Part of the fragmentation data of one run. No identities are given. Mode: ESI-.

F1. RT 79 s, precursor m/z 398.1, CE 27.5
219.0/8.2
218.1/100.0
175.0/3.9

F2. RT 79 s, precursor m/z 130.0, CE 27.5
130.2/100.0

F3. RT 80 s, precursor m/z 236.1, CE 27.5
192.0/100.0

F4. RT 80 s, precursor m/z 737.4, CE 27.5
720.1/3.8
719.2/2.7
707.1/63.0
698.8/9.8
698.2/81.9
677.2/99.7
664.5/3.0
656.9/4.7
656.2/100.0
647.2/3.1
626.1/19.8
617.2/16.2
596.2/12.4
575.2/24.4
535.5/2.7
515.2/2.0
485.4/2.1

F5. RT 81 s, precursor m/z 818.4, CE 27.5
788.2/40.5
780.2/2.4
779.2/86.6
758.2/71.1
738.6/2.7
737.1/100.0
707.1/11.5
698.2/14.2
677.3/28.1
656.1/31.6
626.2/4.7
617.3/8.6
485.2/5.1

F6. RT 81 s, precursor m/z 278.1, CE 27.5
259.9/9.9
230.0/44.6
218.0/11.3
200.1/3.3
188.0/100.0
161.0/9.4
158.1/5.3
116.1/14.0
101.0/6.6

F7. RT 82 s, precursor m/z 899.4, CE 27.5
869.2/46.1
860.2/79.3
839.9/4.8
839.3/61.8
827.0/7.0
818.9/10.9
818.2/100.0
788.2/13.1
779.8/5.3
779.1/26.7
758.2/32.8
738.1/2.7
737.1/51.2
707.1/3.2
698.3/10.2
665.2/2.4
647.2/7.9
485.1/3.5

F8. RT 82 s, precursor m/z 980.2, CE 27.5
950.4/28.2
941.3/72.5
920.3/61.3
900.0/3.0
899.2/100.0
869.1/16.9
860.3/50.9
839.4/26.7
818.2/42.6
809.3/3.9
788.2/9.6
779.2/12.6
737.1/4.1
728.3/5.0
707.4/2.8
647.3/4.9
485.4/4.4
383.4/2.4

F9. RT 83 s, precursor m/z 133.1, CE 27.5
133.1/100.0

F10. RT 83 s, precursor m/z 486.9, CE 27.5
243.2/100.0
200.1/2.7

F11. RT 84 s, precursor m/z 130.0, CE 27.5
130.0/100.0

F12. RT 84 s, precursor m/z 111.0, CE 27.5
110.9/100.0

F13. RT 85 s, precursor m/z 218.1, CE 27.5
146.0/8.1
87.9/100.0

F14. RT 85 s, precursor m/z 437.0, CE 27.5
218.2/100.0

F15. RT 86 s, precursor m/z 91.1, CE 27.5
90.9/100.0
88.9/5.2
70.9/9.3
59.0/5.5

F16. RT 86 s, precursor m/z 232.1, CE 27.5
153.0/8.4
152.0/100.0
151.1/11.4
80.9/5.8
79.9/4.6

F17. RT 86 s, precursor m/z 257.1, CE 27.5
125.0/100.0

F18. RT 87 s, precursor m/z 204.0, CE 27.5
161.0/9.8
159.9/100.0

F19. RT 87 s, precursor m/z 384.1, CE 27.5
282.9/4.1
254.1/11.6
249.1/2.9
248.0/79.3
188.0/26.0
175.9/19.6
136.1/3.1
135.0/100.0
133.9/4.5
129.0/7.6

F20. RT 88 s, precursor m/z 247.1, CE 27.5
128.0/52.8
117.9/100.0

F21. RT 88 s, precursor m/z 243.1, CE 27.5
201.1/14.7
200.2/2.1
198.1/100.0
180.0/5.4
156.1/3.5

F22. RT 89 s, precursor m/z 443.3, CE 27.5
426.2/5.7
425.1/26.6
402.2/20.8
401.2/100.0
400.3/19.0
399.2/65.5
383.1/7.3
382.3/9.9
381.2/43.4
358.2/4.4
357.3/23.8
355.2/10.5
340.2/7.6
339.2/10.2
327.1/16.3
326.1/84.6
314.2/4.8
282.1/6.5

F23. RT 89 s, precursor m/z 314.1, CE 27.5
152.0/100.0

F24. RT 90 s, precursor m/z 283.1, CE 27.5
204.1/6.2
203.1/51.2
174.0/3.6
96.9/100.0

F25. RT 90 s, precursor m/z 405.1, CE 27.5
387.0/38.5
385.9/21.9
361.1/26.8
360.0/29.5
344.3/17.7
315.1/12.6
314.0/18.5
307.6/29.1
298.0/11.9
293.1/13.2
271.9/17.2
252.0/13.6
230.2/10.8
225.0/100.0
206.0/18.8
182.9/81.2
171.0/9.7
165.0/26.0

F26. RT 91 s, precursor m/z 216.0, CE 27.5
216.0/12.0
199.0/4.1
197.1/7.4
186.0/2.0
172.0/2.7
171.2/2.5
156.9/3.3
153.1/3.3
137.1/11.8
136.0/100.0
96.1/2.4
80.9/14.1
80.0/19.2

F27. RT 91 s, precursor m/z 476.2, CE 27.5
458.1/4.1
457.1/2.2
432.1/5.2
323.0/100.0
282.2/3.5
262.9/8.7
245.1/2.9
241.1/10.9
221.2/3.6
179.0/43.4
160.9/7.5
152.0/83.9
143.1/11.5

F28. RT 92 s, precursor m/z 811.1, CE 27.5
405.1/100.0

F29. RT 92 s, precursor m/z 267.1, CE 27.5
134.9/100.0

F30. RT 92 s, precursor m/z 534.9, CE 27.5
267.1/100.0

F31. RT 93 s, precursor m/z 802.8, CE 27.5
535.0/100.0
267.2/61.4

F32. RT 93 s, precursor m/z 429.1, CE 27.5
135.0/100.0

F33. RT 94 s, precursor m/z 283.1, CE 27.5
151.9/3.0
151.0/100.0

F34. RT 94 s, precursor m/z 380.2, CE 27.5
363.2/3.8
362.1/20.0
309.1/12.1
308.1/100.0
290.1/3.5
263.1/5.4
146.1/3.3

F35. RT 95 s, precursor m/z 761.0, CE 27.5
380.1/100.0
378.4/2.1

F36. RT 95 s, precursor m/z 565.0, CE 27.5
282.2/100.0

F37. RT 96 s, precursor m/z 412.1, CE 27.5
283.0/100.0
135.0/31.3
127.9/7.2

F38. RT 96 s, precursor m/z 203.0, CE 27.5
203.0/6.2
173.9/7.2
172.9/100.0
160.1/3.8
124.1/3.5
122.9/51.9
121.0/4.0
97.0/4.1

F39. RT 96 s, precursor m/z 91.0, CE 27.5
91.0/100.0
89.0/4.4
70.9/9.1
59.0/5.8

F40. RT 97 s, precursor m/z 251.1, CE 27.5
233.0/2.2
161.0/4.9
136.0/7.1
135.0/100.0
121.0/3.8

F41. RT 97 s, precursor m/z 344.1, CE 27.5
326.3/9.9
325.7/2.5
303.1/3.1
302.1/19.4
300.1/100.0
299.2/8.6
285.0/10.8
282.1/18.0
258.0/5.6
234.0/9.1
190.0/41.5
151.1/2.3

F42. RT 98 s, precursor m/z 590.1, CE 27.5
572.2/4.1
571.1/2.3
507.0/100.0
455.2/4.3
429.2/2.2
344.0/24.2
300.3/12.9
282.1/6.7
245.0/41.2
244.0/21.2
190.0/2.2

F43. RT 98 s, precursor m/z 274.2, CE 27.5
231.1/2.5
230.0/100.0
173.0/10.7

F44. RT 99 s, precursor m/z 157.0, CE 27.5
157.1/36.9
115.0/100.0

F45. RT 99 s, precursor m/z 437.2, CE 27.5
420.1/20.0
419.2/100.0
363.2/5.1
362.2/28.1
309.1/4.8
308.1/30.3
291.2/2.4
290.1/10.4
275.1/4.2
263.1/2.5
241.0/3.0
146.0/2.5
128.0/8.0

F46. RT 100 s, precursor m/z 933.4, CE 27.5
916.3/37.4
915.3/100.0
898.3/2.7
897.4/4.6
841.4/2.1
761.4/2.9
744.5/2.3
743.4/6.8

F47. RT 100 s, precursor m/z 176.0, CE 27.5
176.0/100.0
158.0/0.5
157.0/1.3
148.1/8.9
147.2/2.0
133.0/0.6
117.1/0.8

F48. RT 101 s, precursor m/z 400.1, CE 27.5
357.2/2.6
356.0/59.4
238.1/26.7
195.1/2.7
194.0/100.0

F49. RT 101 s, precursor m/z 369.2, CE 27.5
352.1/100.0
351.1/7.1
309.1/5.9
307.1/4.3
296.1/10.7
289.1/5.5
279.0/21.5
271.1/21.2
261.1/51.3
249.0/18.2
243.0/66.1
231.2/3.2
211.1/9.1
202.0/69.1
199.1/60.1
181.1/18.9
169.0/11.6
158.1/3.7

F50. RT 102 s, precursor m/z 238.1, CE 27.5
194.1/100.0

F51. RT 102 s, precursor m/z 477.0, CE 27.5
238.1/100.0
194.1/18.6

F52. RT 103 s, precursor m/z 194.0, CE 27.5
194.0/54.8
152.0/2.5
135.0/22.4
123.9/6.8
122.9/100.0

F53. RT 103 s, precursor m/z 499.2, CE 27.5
401.2/4.1
400.0/3.6
273.2/3.3
272.2/100.0
254.0/10.6
238.1/5.4
226.0/18.8
210.0/3.3
179.0/2.6

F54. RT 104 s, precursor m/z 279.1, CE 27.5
236.0/11.1
235.0/100.0
233.0/4.5

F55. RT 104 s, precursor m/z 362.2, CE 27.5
344.1/2.5
256.1/3.6
238.1/8.9
235.1/11.6
234.0/100.0
190.0/13.0
180.0/12.5
126.9/4.1

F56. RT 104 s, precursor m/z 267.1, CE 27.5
251.0/5.4
250.0/100.0
223.1/15.6
221.9/2.4
207.0/3.9
206.0/65.9
194.0/6.4

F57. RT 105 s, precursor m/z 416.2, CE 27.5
399.2/6.0
398.1/4.2
375.2/3.3
374.2/30.3
373.1/30.2
372.1/4.1
291.2/2.1
290.0/24.2
230.0/30.3
223.0/4.6
218.0/5.1
206.1/2.4
176.0/11.3
158.0/5.7
126.0/4.6
124.9/100.0

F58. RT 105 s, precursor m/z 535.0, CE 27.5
267.0/100.0
250.1/2.4
205.9/3.7

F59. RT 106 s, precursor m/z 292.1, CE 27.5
274.2/7.9
244.1/42.6
232.1/9.5
214.2/2.3
201.9/100.0
172.2/4.1
160.9/7.0
130.1/12.6
100.9/3.8

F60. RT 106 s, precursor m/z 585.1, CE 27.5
292.0/100.0
244.2/5.6
202.1/16.3

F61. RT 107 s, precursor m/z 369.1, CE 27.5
352.1/100.0
296.1/6.1
279.1/9.8
271.1/10.3
261.0/22.1
249.0/9.7
243.0/30.0
241.2/2.0
211.1/5.8
202.0/33.6
199.1/36.4
181.0/9.7
169.1/7.9
158.1/2.2

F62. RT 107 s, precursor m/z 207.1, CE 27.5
190.0/100.0

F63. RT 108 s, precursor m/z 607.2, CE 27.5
563.3/2.2
518.2/2.1
517.2/100.0
445.2/40.5
427.1/13.0
416.1/3.3
355.1/6.5
314.2/28.1
313.1/2.2
292.1/9.6
283.7/3.9
270.0/6.1
236.1/2.1
224.1/7.2
202.0/3.9

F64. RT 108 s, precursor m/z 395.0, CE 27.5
316.1/14.0
315.0/100.0
134.9/4.4

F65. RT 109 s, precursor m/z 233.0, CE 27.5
154.0/6.4
152.9/100.0
97.0/2.7
80.9/3.9

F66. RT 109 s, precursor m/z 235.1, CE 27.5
154.9/10.4
154.0/100.0
153.0/62.0
96.9/2.7
81.0/4.8

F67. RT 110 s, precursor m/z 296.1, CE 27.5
278.1/3.7
264.2/5.7
206.0/12.1
190.9/3.6
164.1/2.4
151.0/7.2
150.0/100.0
133.1/9.4

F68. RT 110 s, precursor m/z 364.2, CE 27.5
319.1/7.4
278.2/12.9
277.1/100.0
217.1/2.7

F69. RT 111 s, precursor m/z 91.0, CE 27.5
91.0/100.0
89.0/3.5
71.0/8.6
59.0/6.4

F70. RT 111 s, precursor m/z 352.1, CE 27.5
334.0/3.4
308.0/100.0

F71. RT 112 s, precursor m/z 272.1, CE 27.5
193.0/7.9
192.0/100.0

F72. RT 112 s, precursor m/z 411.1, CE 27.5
367.0/2.6
366.1/3.5
281.9/17.4
134.0/72.1
127.9/100.0

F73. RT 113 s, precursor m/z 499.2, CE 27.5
272.1/100.0
254.0/13.8
226.1/8.8
210.1/3.4
179.0/4.1

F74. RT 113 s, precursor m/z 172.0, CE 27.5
172.0/24.8
154.0/100.0
73.0/2.2

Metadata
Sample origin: Rattus norvegicus
Mass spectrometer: Thermo Q Exactive Orbitrap
Sample: material: brain tissue; method: negative mode, reversed phase C18-PFP; chromatography: Reversed phase; ACE Excel 2 C18-PFP (100 x 2.1mm, 2um)
Data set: Cocaine administration and withdrawal
